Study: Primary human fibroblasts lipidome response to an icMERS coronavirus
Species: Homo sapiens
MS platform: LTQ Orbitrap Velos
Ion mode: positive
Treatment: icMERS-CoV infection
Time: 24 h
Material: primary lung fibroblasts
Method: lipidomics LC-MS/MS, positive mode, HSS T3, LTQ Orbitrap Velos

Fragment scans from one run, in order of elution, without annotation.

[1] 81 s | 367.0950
M/Z | rel_int
:--- | :---
165.1888 | 48
227.1978 | 112
269.0482 | 67
276.9316 | 46
284.7815 | 33
307.2041 | 84
308.2573 | 94
309.1091 | 999
309.9040 | 43
321.3083 | 62
330.7139 | 60
331.4043 | 44
340.1744 | 352
349.2219 | 238
350.1328 | 180

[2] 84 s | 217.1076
M/Z | rel_int
:--- | :---
111.0442 | 76
155.0703 | 392
173.0809 | 301
199.0972 | 43
217.1072 | 999

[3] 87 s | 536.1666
M/Z | rel_int
:--- | :---
100.1149 | 62
147.0662 | 88
149.0449 | 462
159.9122 | 73
186.8657 | 58
207.9654 | 60
221.0847 | 100
270.3098 | 59
281.0513 | 999
299.0616 | 911
303.2417 | 54
326.9657 | 97
341.0215 | 130
344.9759 | 216
359.0277 | 155
390.3811 | 57
415.0376 | 440
530.7656 | 66

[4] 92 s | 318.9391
M/Z | rel_int
:--- | :---
97.0091 | 33
143.0458 | 35
212.0538 | 45
215.1051 | 30
231.1109 | 58
255.1911 | 44
259.0483 | 176
280.9635 | 33
300.9915 | 999
302.1338 | 160

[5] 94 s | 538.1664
M/Z | rel_int
:--- | :---
223.1075 | 45
281.1422 | 103
282.0110 | 65
282.9952 | 34
299.1358 | 81
315.1935 | 33
343.1604 | 33
475.2454 | 32
495.1815 | 39
505.2396 | 371
521.1301 | 999

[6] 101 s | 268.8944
M/Z | rel_int
:--- | :---
109.1195 | 535
114.0150 | 317
122.9606 | 577
151.1474 | 323
155.1092 | 162
165.1266 | 129
165.9863 | 344
180.0958 | 289
190.0462 | 317
195.0728 | 927
209.1887 | 744
214.1570 | 142
215.1934 | 621
223.1483 | 156
225.0578 | 573
232.9766 | 999
237.2137 | 132
252.2194 | 361

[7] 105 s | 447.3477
M/Z | rel_int
:--- | :---
85.0724 | 105
99.0590 | 211
141.0261 | 281
177.2004 | 59
285.3373 | 69
289.2334 | 395
307.2553 | 237
324.2540 | 71
328.8790 | 61
385.0782 | 74
387.0593 | 167
393.1983 | 83
403.0055 | 76
420.9853 | 60
429.3210 | 208
430.1779 | 157
431.1651 | 999
439.3458 | 90

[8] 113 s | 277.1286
M/Z | rel_int
:--- | :---
123.1009 | 71
140.8488 | 150
157.0622 | 108
172.1422 | 52
203.0171 | 999
221.1579 | 68
231.1632 | 76
233.8596 | 81
235.2991 | 133
240.8384 | 45
249.2316 | 125
260.2105 | 82

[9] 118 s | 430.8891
M/Z | rel_int
:--- | :---
253.1944 | 94
311.3238 | 121
319.0247 | 376
320.9823 | 999
342.1075 | 251
343.1281 | 140
346.7741 | 102
359.2540 | 98
360.0865 | 89
367.3586 | 198
370.2319 | 78
371.1096 | 204
373.2177 | 198
385.2255 | 83
395.3390 | 122
413.0857 | 201
414.0932 | 85
422.3593 | 129

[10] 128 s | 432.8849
M/Z | rel_int
:--- | :---
128.8648 | 107
197.2157 | 113
228.1510 | 210
301.0963 | 283
317.6959 | 114
320.9505 | 858
322.9080 | 999
323.9693 | 185
327.1129 | 110
343.2259 | 240
369.4229 | 162
373.0848 | 325
374.3634 | 127
388.2854 | 107
414.2394 | 202
415.2515 | 930
416.3787 | 853
423.9446 | 189

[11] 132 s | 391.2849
M/Z | rel_int
:--- | :---
71.0145 | 129
113.0240 | 281
148.9059 | 943
149.8097 | 79
166.9684 | 240
261.1838 | 95
279.1391 | 999
373.2907 | 84

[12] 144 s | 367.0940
M/Z | rel_int
:--- | :---
128.9583 | 60
187.1740 | 62
237.2494 | 63
307.3396 | 44
309.0860 | 999
330.0297 | 46
340.2167 | 184
348.3283 | 51
349.2107 | 151

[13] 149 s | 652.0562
M/Z | rel_int
:--- | :---
285.1271 | 129
328.2438 | 129
331.1342 | 82
369.1539 | 110
423.0655 | 83
438.4932 | 68
449.0348 | 999
475.9969 | 203
535.3287 | 65
554.1998 | 139
580.3325 | 77
593.3386 | 94
606.4125 | 108
620.0612 | 111
634.5170 | 144
635.6785 | 260
643.7171 | 279
647.0908 | 181

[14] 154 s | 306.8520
M/Z | rel_int
:--- | :---
99.1384 | 39
153.1242 | 726
186.9410 | 145
188.2025 | 53
209.2147 | 147
227.2133 | 94
231.0341 | 57
234.9371 | 86
248.2695 | 224
251.2363 | 147
253.2159 | 66
261.2592 | 86
263.1786 | 131
266.0387 | 300
271.2800 | 226
283.2403 | 136
289.2567 | 999
290.0360 | 322

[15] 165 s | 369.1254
M/Z | rel_int
:--- | :---
113.9771 | 45
115.9570 | 32
159.9955 | 999
160.9754 | 662
161.9797 | 965
208.0486 | 249
209.0321 | 177
210.0326 | 50
231.9907 | 41
232.9939 | 59
234.0216 | 67
336.0892 | 195
337.0947 | 219

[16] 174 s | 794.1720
M/Z | rel_int
:--- | :---
350.1228 | 259
428.1262 | 181
429.1541 | 999
503.3270 | 32
544.2427 | 49
588.2460 | 137
608.6324 | 50
611.0110 | 41
642.2747 | 59
716.3254 | 119
719.6136 | 195
720.4131 | 323
731.7428 | 39
735.6340 | 63
749.6625 | 159
759.3290 | 34
776.5112 | 72
777.7638 | 48

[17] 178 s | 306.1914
M/Z | rel_int
:--- | :---
97.0646 | 80
115.0752 | 151
149.0605 | 54
174.0387 | 999
273.8441 | 38

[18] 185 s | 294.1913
M/Z | rel_int
:--- | :---
97.0997 | 37
99.0561 | 96
101.0305 | 421
113.0571 | 40
121.0433 | 233
123.0346 | 471
130.9925 | 85
141.1189 | 40
181.0797 | 432
220.1534 | 447
231.0711 | 901
259.1971 | 33
276.1996 | 999
277.1908 | 180

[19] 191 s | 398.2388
M/Z | rel_int
:--- | :---
169.1142 | 67
289.0728 | 116
295.3366 | 85
301.2952 | 63
317.3415 | 121
323.2956 | 59
324.3420 | 84
329.2435 | 142
335.2961 | 379
353.2938 | 999
362.7123 | 224
363.3757 | 289
366.2975 | 67
370.2635 | 68
380.3409 | 810
381.3591 | 339
389.7512 | 179
390.3845 | 102

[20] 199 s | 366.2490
M/Z | rel_int
:--- | :---
97.1057 | 200
101.0495 | 130
115.0176 | 154
121.1114 | 139
123.0906 | 118
141.1700 | 137
160.0294 | 557
179.0981 | 173
239.1023 | 123
284.0670 | 168
303.2214 | 999
306.3578 | 165
307.1451 | 316
308.1039 | 170
334.3525 | 178
335.1656 | 132
348.3087 | 743
349.1997 | 410

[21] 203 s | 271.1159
M/Z | rel_int
:--- | :---
101.0182 | 123
113.0642 | 103
122.9673 | 156
125.0120 | 101
137.0454 | 422
153.1023 | 56
165.1183 | 50
171.1360 | 101
179.8292 | 31
193.1581 | 36
197.0952 | 999
211.2077 | 44
225.2723 | 75
227.0078 | 49
239.2122 | 58
253.2644 | 95

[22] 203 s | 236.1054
M/Z | rel_int
:--- | :---
97.0885 | 110
138.1277 | 8
150.0317 | 13
177.0550 | 14
178.0630 | 226
179.1068 | 13
218.0945 | 9
219.1023 | 236
236.1050 | 999

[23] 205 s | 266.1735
M/Z | rel_int
:--- | :---
104.9921 | 30
128.9538 | 19
134.0319 | 11
164.9296 | 16
226.9046 | 71
236.9624 | 152
238.2238 | 8
266.1731 | 999

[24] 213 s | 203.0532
M/Z | rel_int
:--- | :---
116.0526 | 21
128.9537 | 72
150.0412 | 32
161.0967 | 20
162.0339 | 44
203.0530 | 999

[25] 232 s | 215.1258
M/Z | rel_int
:--- | :---
73.9403 | 229
97.1093 | 999
99.0856 | 235
109.1128 | 118
123.0002 | 382
125.0847 | 79
137.1001 | 201
138.1263 | 222
142.1181 | 115
155.0659 | 345
156.1921 | 169
157.1336 | 134
158.0769 | 98
182.1734 | 98
183.1554 | 83
185.1072 | 387
197.0895 | 650
198.1907 | 100

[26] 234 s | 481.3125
M/Z | rel_int
:--- | :---
157.1675 | 368
181.1907 | 158
235.0833 | 201
241.1897 | 184
329.3177 | 276
342.2306 | 168
353.2837 | 189
364.3546 | 144
366.3309 | 200
369.3281 | 650
383.4010 | 176
387.2591 | 718
405.2318 | 836
423.3376 | 610
438.7262 | 314
463.2265 | 759
472.8651 | 999
473.5012 | 447

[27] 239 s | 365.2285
M/Z | rel_int
:--- | :---
89.1154 | 495
98.0553 | 440
123.8474 | 868
139.0299 | 656
193.1098 | 475
196.1863 | 411
220.2789 | 372
229.2334 | 489
233.2351 | 541
250.1285 | 353
280.1523 | 344
287.0873 | 427
301.2653 | 401
302.3101 | 999
307.1933 | 984
321.3335 | 618
329.3448 | 514
349.3725 | 750

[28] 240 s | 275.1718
M/Z | rel_int
:--- | :---
114.8571 | 71
116.0042 | 53
116.0076 | 52
181.2250 | 67
192.1070 | 77
240.1326 | 76
266.2124 | 72
275.1714 | 999

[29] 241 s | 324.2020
M/Z | rel_int
:--- | :---
100.1351 | 183
140.1436 | 999
141.1466 | 239
158.0188 | 168
210.2507 | 221
242.9400 | 193
267.1238 | 228
273.8788 | 192
307.1448 | 203

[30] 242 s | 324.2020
M/Z | rel_int
:--- | :---
99.0092 | 136
123.0998 | 186
140.0199 | 114
169.1618 | 180
173.1941 | 82
193.2358 | 104
239.1300 | 80
249.1830 | 86
251.2486 | 252
265.2725 | 84
266.3321 | 216
267.1570 | 157
281.1890 | 96
289.2286 | 304
292.3340 | 88
295.9239 | 76
306.2377 | 999
307.1758 | 242

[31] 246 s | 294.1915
M/Z | rel_int
:--- | :---
123.0807 | 999
127.8402 | 431
128.1347 | 408
140.1443 | 595
216.9926 | 424

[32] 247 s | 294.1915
M/Z | rel_int
:--- | :---
97.1237 | 50
99.0386 | 104
101.0852 | 379
115.1151 | 53
121.0297 | 186
123.0409 | 377
131.0356 | 105
141.0862 | 69
157.1090 | 48
181.0959 | 344
189.1009 | 46
220.1396 | 355
231.0609 | 850
236.1894 | 58
238.2151 | 67
249.1617 | 166
276.2333 | 999
277.2033 | 134

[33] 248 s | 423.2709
M/Z | rel_int
:--- | :---
97.0401 | 133
123.1373 | 148
171.0490 | 113
197.1514 | 206
239.2969 | 119
295.2547 | 171
309.1648 | 163
315.1212 | 162
329.3069 | 312
342.1664 | 176
347.2602 | 999
349.1224 | 108
360.3873 | 279
363.3242 | 119
365.2719 | 323
405.3281 | 733
406.1521 | 321
415.0708 | 348

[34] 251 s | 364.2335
M/Z | rel_int
:--- | :---
97.0671 | 234
101.0917 | 210
113.0834 | 350
115.0869 | 591
123.0390 | 367
125.0456 | 169
136.9524 | 174
155.0896 | 211
169.1073 | 486
201.0551 | 208
205.2118 | 167
215.0923 | 186
267.2013 | 178
283.3277 | 182
301.1599 | 999
319.3306 | 402
346.3500 | 986
347.3381 | 284

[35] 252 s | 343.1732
M/Z | rel_int
:--- | :---
122.9242 | 258
125.1409 | 44
137.0462 | 128
155.0510 | 39
180.9638 | 208
183.0673 | 79
195.1221 | 252
197.1226 | 165
211.0611 | 145
237.1435 | 62
240.2913 | 190
243.2616 | 65
253.1705 | 79
255.1070 | 999
269.2161 | 253
295.1060 | 39
297.2805 | 40
325.2140 | 138

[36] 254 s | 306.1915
M/Z | rel_int
:--- | :---
73.1075 | 98
101.1048 | 148
109.1136 | 94
165.0397 | 119
169.0482 | 313
187.0248 | 999
190.0852 | 165
197.1730 | 125
205.1747 | 158
210.0738 | 95
215.1959 | 168
225.1574 | 425
243.1918 | 254
246.2140 | 133
261.1745 | 559
271.1827 | 220
288.2488 | 532
289.2132 | 454

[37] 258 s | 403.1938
M/Z | rel_int
:--- | :---
123.0416 | 558
137.0574 | 501
138.0653 | 78
139.0731 | 104
151.0733 | 78
179.0683 | 103
179.1046 | 84
181.0837 | 360
183.0629 | 243
195.0993 | 370
197.0786 | 768
197.1150 | 143
211.0942 | 324
237.1097 | 79
255.1204 | 846
271.1149 | 324
329.1581 | 574
403.1972 | 999

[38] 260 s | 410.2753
M/Z | rel_int
:--- | :---
97.0811 | 332
98.9715 | 165
101.0544 | 113
113.0513 | 192
115.0164 | 414
123.0292 | 588
130.9852 | 193
141.0555 | 152
157.0695 | 242
177.1376 | 132
215.1052 | 147
239.1879 | 144
273.1536 | 148
295.1932 | 336
329.1908 | 962
347.2634 | 371
365.2479 | 276
392.2272 | 999

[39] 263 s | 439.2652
M/Z | rel_int
:--- | :---
97.0099 | 204
181.1900 | 177
209.1783 | 446
251.2730 | 325
255.2422 | 336
261.2090 | 266
263.2431 | 187
299.1718 | 270
303.1603 | 207
354.3481 | 288
363.1656 | 525
365.2214 | 235
379.2714 | 351
381.3376 | 852
397.2293 | 245
403.4373 | 285
421.3812 | 999
422.2611 | 208

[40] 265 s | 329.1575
M/Z | rel_int
:--- | :---
123.0372 | 94
137.0312 | 287
138.0201 | 41
138.9880 | 41
165.1670 | 44
181.0441 | 156
183.0282 | 269
195.1595 | 117
197.0806 | 487
211.0941 | 37
237.2151 | 42
239.1681 | 70
251.0674 | 82
252.9638 | 194
255.0981 | 999
269.1865 | 193
271.2696 | 36
311.2686 | 98

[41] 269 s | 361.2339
M/Z | rel_int
:--- | :---
123.0740 | 156
136.9834 | 287
155.0496 | 198
181.2199 | 197
195.1507 | 146
197.0631 | 544
211.1191 | 357
213.1408 | 364
229.1493 | 150
255.1504 | 489
269.2668 | 328
271.2065 | 177
272.9799 | 182
287.1963 | 999
298.2304 | 418
316.2279 | 270
329.3871 | 144
343.3049 | 237

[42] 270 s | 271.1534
M/Z | rel_int
:--- | :---
113.0553 | 293
121.0266 | 89
122.9625 | 89
131.0411 | 154
139.0401 | 306
140.0688 | 156
165.1825 | 190
170.0746 | 169
171.1539 | 92
181.1860 | 128
183.0726 | 146
197.1462 | 407
210.1758 | 96
225.1940 | 152
227.1072 | 83
235.1639 | 199
239.1003 | 590
253.1674 | 999

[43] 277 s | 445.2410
M/Z | rel_int
:--- | :---
122.9747 | 72
137.0144 | 146
181.0079 | 310
195.0203 | 701
237.1948 | 55
239.0757 | 178
253.1430 | 530
255.0550 | 60
269.1055 | 76
297.1771 | 136
307.2720 | 62
311.2120 | 460
313.1698 | 304
371.2301 | 999
385.3939 | 356
387.2888 | 86
427.4743 | 90
429.1447 | 899

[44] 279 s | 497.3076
M/Z | rel_int
:--- | :---
123.0437 | 366
130.9962 | 289
157.1509 | 635
323.3612 | 297
339.2412 | 430
345.2745 | 275
351.2343 | 397
377.1733 | 520
381.4332 | 293
384.1971 | 334
409.3236 | 491
423.3834 | 999
427.4511 | 370
439.4037 | 811
441.4004 | 286
451.2556 | 301
455.2625 | 415
480.5766 | 699

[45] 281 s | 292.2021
M/Z | rel_int
:--- | :---
68.9098 | 44
131.0638 | 86
171.0571 | 73
185.0555 | 102
186.9857 | 39
189.9711 | 57
204.1707 | 54
209.1376 | 282
217.2686 | 50
228.1924 | 48
230.2233 | 45
234.0582 | 79
236.2497 | 72
247.1753 | 470
247.8361 | 42
257.1661 | 177
274.3120 | 999
275.2153 | 318

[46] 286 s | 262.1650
M/Z | rel_int
:--- | :---
128.8496 | 533
149.0605 | 854
224.8253 | 598
234.1568 | 999

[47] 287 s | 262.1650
M/Z | rel_int
:--- | :---
113.0053 | 80
129.9402 | 190
132.8342 | 84
160.1902 | 115
180.1726 | 52
185.2202 | 147
192.0157 | 63
203.2267 | 69
204.8913 | 55
209.2146 | 59
217.1768 | 190
218.1855 | 168
220.2344 | 78
227.1074 | 999
227.7975 | 101
234.1577 | 96
244.1251 | 358
245.1237 | 395

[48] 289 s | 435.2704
M/Z | rel_int
:--- | :---
211.0853 | 308
269.3174 | 306
313.1335 | 257
321.0448 | 251
323.0659 | 253
351.1961 | 999
355.7960 | 188
361.1802 | 290
372.2857 | 358
375.2453 | 205
377.3275 | 231
389.2266 | 999
390.1985 | 277
391.1553 | 200
399.2697 | 213
400.3296 | 264
417.3809 | 985
418.3721 | 193

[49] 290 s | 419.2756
M/Z | rel_int
:--- | :---
127.1113 | 388
197.1240 | 848
213.2093 | 321
229.1424 | 382
255.2380 | 442
271.1921 | 850
293.2175 | 483
327.2891 | 561
345.3675 | 722
356.3105 | 707
359.2323 | 835
363.2802 | 999
374.3005 | 681
384.3576 | 410
401.1242 | 707
401.8360 | 524
402.4539 | 362
408.0326 | 327

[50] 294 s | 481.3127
M/Z | rel_int
:--- | :---
157.0010 | 218
179.1506 | 137
181.1745 | 91
215.1395 | 139
273.2157 | 96
349.3467 | 101
361.3108 | 93
368.7431 | 110
369.3853 | 291
371.4120 | 111
387.2676 | 459
394.2699 | 85
405.2737 | 999
407.2888 | 118
421.3130 | 111
423.3504 | 736
436.0995 | 116
463.3839 | 125

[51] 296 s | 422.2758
M/Z | rel_int
:--- | :---
97.0860 | 165
111.0626 | 263
113.0889 | 318
123.0472 | 379
125.1241 | 186
127.0542 | 142
153.0582 | 140
167.1205 | 161
325.2617 | 613
341.2944 | 364
348.2339 | 281
359.2040 | 628
362.2880 | 233
364.2819 | 187
377.3767 | 341
387.3374 | 127
404.3762 | 999
405.3135 | 250

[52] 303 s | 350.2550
M/Z | rel_int
:--- | :---
97.0039 | 134
99.1151 | 277
113.0993 | 115
120.9584 | 133
138.0115 | 198
185.0955 | 120
229.1861 | 150
235.1981 | 142
237.2003 | 196
264.9315 | 116
276.1184 | 171
290.1666 | 210
291.1129 | 113
292.3290 | 898
305.1671 | 500
308.2455 | 138
332.2402 | 999
333.2383 | 312

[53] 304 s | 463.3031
M/Z | rel_int
:--- | :---
171.1350 | 106
255.1198 | 134
271.2317 | 150
305.1306 | 377
318.2309 | 90
326.2633 | 94
327.2083 | 201
328.3774 | 95
331.2053 | 90
343.2518 | 133
387.3468 | 102
400.3495 | 163
403.2693 | 345
405.3530 | 494
418.2706 | 168
429.3020 | 136
445.3524 | 696
446.1578 | 999

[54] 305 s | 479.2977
M/Z | rel_int
:--- | :---
169.0916 | 162
213.1259 | 164
255.1696 | 193
277.1785 | 164
321.3307 | 299
329.0917 | 185
337.0038 | 161
376.3369 | 198
385.3820 | 348
405.3848 | 266
416.3904 | 251
419.3070 | 316
421.3679 | 999
434.1461 | 275
435.3974 | 168
452.3879 | 206
461.4061 | 904
462.2984 | 274

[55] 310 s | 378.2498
M/Z | rel_int
:--- | :---
99.0142 | 231
109.0436 | 125
110.8667 | 130
112.9043 | 96
123.0669 | 102
139.0643 | 101
171.0279 | 103
247.1549 | 86
290.0920 | 118
292.2689 | 999
293.1151 | 132
315.2255 | 100
318.2559 | 93
333.1888 | 314
343.2101 | 116
346.2935 | 88
360.2165 | 741
361.2451 | 144

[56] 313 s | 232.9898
M/Z | rel_int
:--- | :---
107.0957 | 37
111.0583 | 57
123.0928 | 59
135.0209 | 134
149.1608 | 126
150.9996 | 36
171.0555 | 290
173.0842 | 47
174.9195 | 64
177.1372 | 51
187.0882 | 999
189.2067 | 110
191.1273 | 205
205.1371 | 511
215.1398 | 723
215.9720 | 43

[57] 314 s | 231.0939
M/Z | rel_int
:--- | :---
113.0249 | 58
134.9961 | 32
140.0802 | 36
145.1122 | 31
171.0352 | 52
174.9776 | 999
185.0938 | 75
190.1285 | 44
203.0754 | 312
213.2390 | 130
214.1671 | 38

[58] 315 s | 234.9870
M/Z | rel_int
:--- | :---
109.0049 | 999
113.0596 | 57
128.9536 | 194
135.0208 | 168
149.0599 | 162
161.0964 | 55
170.9975 | 622
172.9945 | 572
175.1119 | 60
179.0708 | 84
179.1068 | 189
189.0911 | 122
189.1280 | 96
193.0856 | 61
217.0862 | 333
217.1230 | 80
217.1583 | 57
234.9869 | 606

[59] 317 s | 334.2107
M/Z | rel_int
:--- | :---
113.0879 | 133
123.0852 | 156
140.0364 | 82
153.1506 | 99
169.0993 | 101
204.1079 | 93
237.2194 | 107
250.2458 | 91
251.3073 | 147
258.1624 | 133
260.2353 | 140
270.8283 | 95
289.1677 | 109
293.7853 | 98
302.0899 | 117
312.1094 | 82
316.2665 | 999
317.2587 | 780

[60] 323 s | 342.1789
M/Z | rel_int
:--- | :---
119.9904 | 127
144.1683 | 93
197.1267 | 118
234.1864 | 94
242.0970 | 194
252.2277 | 92
254.0791 | 137
258.0641 | 109
265.2356 | 88
267.2414 | 160
268.2130 | 120
279.2114 | 330
282.3450 | 163
283.8858 | 209
297.2508 | 999
298.2333 | 195
324.2455 | 400
325.2305 | 244

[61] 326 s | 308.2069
M/Z | rel_int
:--- | :---
101.0423 | 214
105.1255 | 41
135.0311 | 42
188.1116 | 30
207.1021 | 31
219.1016 | 30
223.9720 | 33
248.1298 | 32
249.1761 | 30
250.1907 | 98
264.2065 | 56
276.1760 | 53
290.2429 | 226
291.1635 | 999

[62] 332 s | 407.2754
M/Z | rel_int
:--- | :---
261.1285 | 154
277.2101 | 207
292.1963 | 383
304.2612 | 652
305.2414 | 954
325.9652 | 138
331.3553 | 217
333.3451 | 175
334.2275 | 231
344.2693 | 703
347.1859 | 413
349.2098 | 290
361.4244 | 301
362.2483 | 999
371.1959 | 130
372.2609 | 237
389.3251 | 846
390.3155 | 664

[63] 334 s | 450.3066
M/Z | rel_int
:--- | :---
115.0470 | 104
121.0179 | 229
122.9789 | 166
151.1146 | 103
155.0761 | 99
215.2291 | 104
295.2610 | 108
353.2971 | 134
369.2767 | 192
372.1612 | 130
387.2478 | 221
391.4635 | 183
392.3362 | 662
405.3912 | 304
414.0149 | 115
415.2470 | 316
432.3841 | 420
433.1891 | 999

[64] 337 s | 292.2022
M/Z | rel_int
:--- | :---
113.0838 | 56
131.1192 | 68
137.0453 | 62
141.1426 | 52
175.0826 | 48
190.1931 | 81
207.1219 | 96
208.1663 | 76
209.1417 | 959
218.2603 | 202
228.1861 | 43
233.1394 | 42
245.0814 | 38
247.1603 | 615
256.1861 | 56
260.1928 | 68
274.1578 | 999
275.1838 | 194

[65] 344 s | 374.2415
M/Z | rel_int
:--- | :---
86.0540 | 136
111.0450 | 181
113.0224 | 345
123.0269 | 135
146.0210 | 494
215.1245 | 176
286.1389 | 135
291.2068 | 371
292.3413 | 215
300.3557 | 161
311.2656 | 639
314.2342 | 192
329.1663 | 753
338.2231 | 124
339.2309 | 417
342.3316 | 151
356.3114 | 657
357.2949 | 999

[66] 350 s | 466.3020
M/Z | rel_int
:--- | :---
123.1223 | 88
129.1559 | 93
157.0911 | 112
171.1580 | 117
251.1860 | 93
365.3555 | 92
379.3878 | 102
385.1451 | 210
390.3450 | 99
392.3478 | 129
393.3794 | 262
403.3882 | 139
408.3492 | 406
419.3596 | 265
420.4184 | 219
421.3036 | 345
448.2804 | 999
449.3427 | 781

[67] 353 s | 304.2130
M/Z | rel_int
:--- | :---
99.0824 | 75
125.1037 | 88
127.0831 | 86
169.1485 | 336
175.0841 | 88
179.0450 | 102
185.1444 | 225
211.1331 | 894
213.2083 | 101
219.0967 | 78
237.2470 | 204
261.2037 | 103
268.3084 | 81
269.2110 | 366
272.2315 | 117
274.2718 | 82
286.1989 | 719
287.2211 | 999

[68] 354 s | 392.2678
M/Z | rel_int
:--- | :---
149.0237 | 30
289.2031 | 54
290.2059 | 41
292.2024 | 999
307.2134 | 122
308.2167 | 124
374.2645 | 56

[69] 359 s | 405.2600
M/Z | rel_int
:--- | :---
230.1046 | 56
271.0565 | 65
273.0893 | 58
275.2680 | 63
304.1011 | 189
326.2097 | 53
331.2549 | 105
342.3191 | 97
345.3202 | 114
347.1989 | 167
359.3778 | 84
360.2679 | 999
370.4344 | 58
373.3108 | 62
374.4244 | 63
375.3671 | 53
387.3685 | 487
388.2842 | 729

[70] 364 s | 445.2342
M/Z | rel_int
:--- | :---
179.0812 | 59
197.1296 | 81
242.1164 | 45
255.1823 | 134
297.3551 | 46
313.2403 | 65
329.2323 | 76
341.0627 | 78
357.2115 | 66
369.3570 | 58
371.3724 | 56
385.3393 | 80
387.2635 | 80
413.3530 | 53
427.2535 | 172
428.5030 | 134
429.1642 | 999
436.8541 | 57

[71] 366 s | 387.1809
M/Z | rel_int
:--- | :---
97.0108 | 58
104.9915 | 999
118.9781 | 62
126.9677 | 204
144.9719 | 51
233.1306 | 66
245.1042 | 39
263.0709 | 179
265.1914 | 82
281.1257 | 491
299.2298 | 32
313.2219 | 31
369.2238 | 74

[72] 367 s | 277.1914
M/Z | rel_int
:--- | :---
146.1432 | 177
149.1045 | 119
155.1347 | 37
177.1457 | 67
203.1359 | 181
205.0659 | 121
207.2484 | 58
213.1776 | 58
215.1721 | 44
217.1554 | 149
219.1538 | 150
221.0705 | 86
231.1501 | 235
235.0428 | 60
241.2589 | 91
245.1184 | 63
249.1804 | 110
259.1325 | 999

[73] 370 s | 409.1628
M/Z | rel_int
:--- | :---
292.2457 | 359
293.2773 | 277
332.3062 | 85
333.3780 | 56
349.2283 | 43
360.3067 | 46
361.3280 | 42
364.3725 | 69
391.4424 | 107
392.3362 | 999

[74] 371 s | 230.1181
M/Z | rel_int
:--- | :---
111.0750 | 51
128.9771 | 50
134.9743 | 62
156.1169 | 39
157.0169 | 64
175.1983 | 73
177.1104 | 111
185.1541 | 56
186.1535 | 72
188.1220 | 37
195.2125 | 231
198.1393 | 32
200.1119 | 96
202.1625 | 85
212.2390 | 999
213.2431 | 567
